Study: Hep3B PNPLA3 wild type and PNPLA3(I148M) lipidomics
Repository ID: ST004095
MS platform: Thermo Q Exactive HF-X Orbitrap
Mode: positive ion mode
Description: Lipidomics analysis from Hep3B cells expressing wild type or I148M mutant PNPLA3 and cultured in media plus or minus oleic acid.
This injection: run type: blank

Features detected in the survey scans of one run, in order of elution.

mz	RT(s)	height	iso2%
288.217	985	1.0e5	-
299.258	985	9.3e4	-
682.487	986	1.6e5	-
997.900	986	1.1e5	-
542.426	986	1.1e5	-
241.216	986	1.1e5	-
577.513	987	1.6e5	-
630.478	987	1.1e5	-
496.385	987	1.1e5	-
540.411	987	1.1e5	-
861.250	987	1.0e5	-
676.537	988	2.0e5	-
283.282	988	1.6e5	-
281.173	988	1.3e5	-
428.385	988	1.1e5	-
239.128	988	1.0e5	-
247.093	988	9.5e4	-
311.294	988	9.3e4	-
982.862	989	1.4e5	-
255.232	989	9.8e4	-
266.138	990	1.4e5	-
704.544	990	1.0e5	-
447.345	990	9.1e4	-
656.582	991	1.4e5	-
801.727	991	1.2e5	-
705.590	991	1.1e5	-
684.203	991	1.1e5	-
335.220	991	9.7e4	-
616.463	991	1.4e5	-
464.357	991	1.1e5	-
549.481	991	1.1e5	-
327.289	991	1.1e5	-
589.603	991	9.2e4	-
218.108	992	1.0e5	-
642.602	992	9.8e4	-
775.711	993	1.6e5	-
303.180	993	1.0e5	-
272.258	993	9.4e4	-
573.296	993	9.2e4	-
299.258	993	8.4e4	-
1009.901	994	1.5e5	-
784.729	994	1.2e5	-
235.169	994	9.2e4	-
534.544	995	1.1e5	-
203.059	996	1.1e5	-
330.300	996	9.8e4	-
759.716	997	1.5e5	-
279.158	997	1.4e5	-
982.861	997	1.2e5	-
586.453	997	1.2e5	-
717.669	997	1.2e5	-
399.308	997	1.1e5	-
681.685	997	9.6e4	-
316.248	997	9.1e4	-
815.779	998	1.2e5	-
305.157	998	1.2e5	-
348.202	998	1.0e5	-
701.691	999	1.2e5	-
258.206	999	9.6e4	-
284.295	999	9.0e4	-
774.671	999	8.9e4	-
430.364	999	8.7e4	-
230.139	999	7.9e4	-
470.350	999	1.3e5	-
304.175	999	9.2e4	-
275.117	999	8.9e4	-
408.309	999	8.7e4	-
493.474	1000	1.4e5	-
271.169	1000	1.1e5	-
1522.419	1000	1.0e5	-
513.304	1000	9.8e4	-
227.128	1000	8.4e4	-
358.295	1000	8.0e4	-
552.244	1001	1.2e5	-
272.222	1002	1.2e5	-
260.186	1002	1.0e5	-
444.186	1002	9.1e4	-
748.666	1003	1.3e5	-
213.148	1004	1.4e5	-
539.542	1004	1.3e5	-
425.365	1004	1.2e5	-
547.288	1004	1.2e5	-
255.232	1004	9.1e4	-
280.263	1004	8.6e4	-
550.628	1004	7.8e4	-
234.206	1005	1.6e5	-
285.169	1005	1.0e5	-
207.159	1005	1.0e5	-
558.422	1005	9.6e4	-
688.665	1005	9.0e4	-
1097.030	1006	1.7e5	-
761.220	1006	1.1e5	-
949.867	1007	1.6e5	-
362.926	1007	1.5e5	-
864.625	1007	1.3e5	-
740.702	1007	1.2e5	-
542.426	1007	1.2e5	-
962.834	1007	1.1e5	-
1066.985	1007	1.0e5	-
351.099	1007	1.0e5	-
